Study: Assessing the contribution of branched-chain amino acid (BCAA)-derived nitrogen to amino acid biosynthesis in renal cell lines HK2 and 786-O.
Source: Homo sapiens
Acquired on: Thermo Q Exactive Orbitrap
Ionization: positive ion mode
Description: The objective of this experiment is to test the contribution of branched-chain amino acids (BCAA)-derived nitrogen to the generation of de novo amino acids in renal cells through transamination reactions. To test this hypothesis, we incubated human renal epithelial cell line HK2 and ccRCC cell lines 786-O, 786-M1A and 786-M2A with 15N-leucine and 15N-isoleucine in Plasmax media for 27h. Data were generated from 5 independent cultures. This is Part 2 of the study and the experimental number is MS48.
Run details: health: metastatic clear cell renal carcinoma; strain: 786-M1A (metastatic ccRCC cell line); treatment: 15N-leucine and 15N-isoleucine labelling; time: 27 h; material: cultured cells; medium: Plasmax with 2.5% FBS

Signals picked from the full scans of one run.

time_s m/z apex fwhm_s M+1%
623 235.154 1.2e5 14 -
623 148.096 1.1e5 15 -
623 264.158 1.1e5 8 -
623 158.096 1.0e5 13 -
623 217.069 9.3e4 25 -
623 261.159 8.5e4 14 -
624 281.095 4.7e5 6 12
624 275.103 4.7e5 7 -
624 374.036 3.6e5 10 -
624 367.163 3.2e5 7 -
624 194.048 2.1e5 10 -
624 127.086 2.1e5 35 -
624 353.051 1.7e5 11 -
624 105.953 1.6e5 18 -
624 122.096 1.5e5 23 -
624 228.268 1.4e5 5 -
624 244.117 1.4e5 11 -
624 223.096 1.4e5 11 -
624 147.162 1.3e5 13 -
624 145.979 1.3e5 11 -
624 109.101 1.2e5 13 -
624 79.021 1.2e5 10 -
624 261.144 1.1e5 10 -
624 221.078 1.0e5 7 -
624 432.067 1.0e5 8 -
624 559.157 1.0e5 5 -
624 173.092 9.7e4 10 -
624 129.102 9.0e4 10 -
625 130.159 6.2e5 58 -
625 220.081 5.4e5 12 -
625 261.120 5.1e5 23 -
625 301.142 4.4e5 7 -
625 246.180 2.9e5 11 -
625 394.352 2.8e5 21 -
625 681.118 2.2e5 6 -
625 358.163 2.0e5 5 -
625 682.118 1.7e5 6 -
625 452.393 1.5e5 7 -
625 189.179 1.5e5 5 -
625 364.701 1.4e5 11 -
625 245.185 1.4e5 9 -
625 226.107 1.3e5 9 -
625 365.203 1.3e5 6 -
625 198.112 1.3e5 20 -
625 191.127 8.4e4 21 -
626 315.157 9.5e5 9 -
626 348.069 7.5e5 12 -
626 352.054 7.5e5 20 -
626 251.184 3.8e5 34 -
626 329.173 3.5e5 6 -
626 212.063 3.2e5 50 -
626 349.066 2.5e5 7 -
626 400.243 2.1e5 19 -
626 298.096 1.9e5 24 -
626 342.201 1.9e5 11 -
626 257.149 1.8e5 20 -
626 242.063 1.6e5 6 -
626 322.153 1.5e5 40 -
626 154.086 1.4e5 7 -
626 212.111 1.4e5 11 -
626 188.091 1.3e5 6 -
628 100.075 7.7e5 19 -
628 212.103 4.8e5 16 -
628 660.135 2.8e5 7 -
628 306.180 2.2e5 12 -
628 354.284 2.0e5 23 -
628 228.122 1.7e5 11 -
628 300.201 1.6e5 11 -
629 501.167 4.8e5 7 -
629 366.143 4.0e5 6 -
629 659.136 3.9e5 11 -
629 270.147 3.7e5 12 -
629 377.202 2.5e5 7 -
629 369.004 2.2e5 9 -
629 316.284 2.2e5 28 -
629 290.079 2.2e5 10 -
629 177.032 2.1e5 9 -
629 108.080 1.5e5 21 -
629 126.091 8.7e4 12 -
630 76.039 7.8e5 14 -
630 76.021 6.9e5 11 -
630 77.021 5.6e5 7 -
630 348.043 2.5e5 11 -
630 237.169 2.4e5 7 -
630 77.271 1.2e5 10 -
631 616.171 9.3e5 10 36
631 130.044 6.5e5 6 -
631 149.050 6.1e5 11 -
631 347.043 4.0e5 15 -
631 76.019 3.9e5 11 -
631 234.056 3.9e5 6 -
631 556.441 8.9e4 20 -
633 190.071 7.7e5 13 -
633 306.075 6.3e5 9 -
633 245.058 5.0e5 12 -
633 291.064 4.4e5 10 -
633 610.181 2.6e5 7 -
633 144.985 1.4e5 20 -
633 82.052 1.3e5 10 -
634 162.021 7.6e5 15 -
634 148.073 6.8e5 16 -
634 148.082 6.0e5 8 -
634 150.067 5.7e5 16 -
634 149.077 4.9e5 14 -
634 130.066 4.1e5 10 -
634 386.191 3.9e5 19 -
634 148.036 3.7e5 14 -
634 149.007 3.5e5 10 -
634 81.044 3.4e5 8 -
634 230.186 3.4e5 10 -
634 104.055 3.2e5 11 -
634 268.060 1.8e5 18 -
635 148.075 6.4e5 8 -
635 148.048 6.1e5 13 -
635 130.034 5.8e5 8 -
635 130.064 4.7e5 15 -
635 148.088 3.2e5 9 -
635 130.041 1.6e5 15 -
635 100.021 1.6e5 11 -
636 360.144 4.8e5 10 -
636 191.067 1.8e5 8 -
638 172.060 7.1e5 14 -
638 189.087 5.5e5 16 -
638 227.033 5.5e5 14 -
638 91.988 1.2e5 21 -
639 192.024 9.4e5 18 -
640 170.042 8.8e5 16 -
640 148.045 8.8e5 5 -
640 172.079 8.4e5 16 -
640 98.984 8.2e5 10 -
640 149.075 6.2e5 14 -
640 252.107 5.5e5 15 -
640 125.071 4.0e5 9 -
640 474.060 1.7e5 20 -
640 361.171 1.2e5 9 -
641 686.096 1.0e6 13 33
641 212.084 8.1e5 25 -
641 254.018 3.2e5 10 -
641 130.035 2.9e5 8 -
641 171.039 2.8e5 10 -
641 130.091 1.4e5 14 -
643 524.056 3.1e5 13 -
643 80.049 2.3e5 18 -
643 380.336 2.1e5 8 -
643 148.097 2.1e5 14 -
643 148.022 1.3e5 9 -
643 239.147 9.0e4 5 -
644 212.105 6.7e5 28 -
644 148.037 6.0e5 9 -
644 193.021 2.4e5 10 -
644 306.180 2.0e5 16 -
645 88.075 7.3e5 13 -
645 130.159 5.2e5 165 -
645 428.035 4.9e5 15 -
645 320.036 3.8e5 11 -
645 384.548 2.0e5 8 -
645 242.059 2.0e5 6 -
645 245.149 1.9e5 12 -
646 272.171 8.7e5 14 -
646 344.065 4.3e5 10 -
646 173.021 1.9e5 6 -
646 168.068 1.7e5 15 -
646 165.113 1.6e5 9 -
648 449.132 1.0e6 8 -
648 112.050 3.7e5 13 -
648 260.026 3.3e5 15 -
648 400.243 2.1e5 176 -
648 195.002 1.9e5 10 -
648 247.166 1.4e5 5 -
648 82.052 1.4e5 14 -
648 111.074 1.4e5 8 -
648 431.119 1.4e5 5 -
648 151.111 1.2e5 13 -
649 315.157 9.8e5 19 15
649 212.085 7.7e5 23 -
649 244.165 6.3e5 16 -
649 213.094 5.9e5 40 -
649 196.080 5.4e5 45 -
649 445.164 5.0e5 9 -
649 191.110 4.5e5 45 -
649 270.147 3.9e5 18 -
649 169.058 1.5e5 9 -
649 170.096 1.4e5 14 -
650 195.087 8.7e5 53 -
650 98.984 7.8e5 11 -
650 212.178 2.0e5 38 -
650 342.201 1.5e5 21 -
650 212.115 1.5e5 14 -
650 249.095 1.5e5 10 -
650 244.117 1.4e5 9 -
650 438.200 1.4e5 6 -
650 157.073 1.2e5 9 -
650 166.143 1.1e5 26 -
650 260.185 1.1e5 26 -
650 374.036 1.1e5 35 -
652 194.117 4.8e5 57 -
652 148.055 4.4e5 10 -
652 212.125 4.0e5 27 -
652 158.165 1.7e5 11 -
652 127.086 1.7e5 16 -
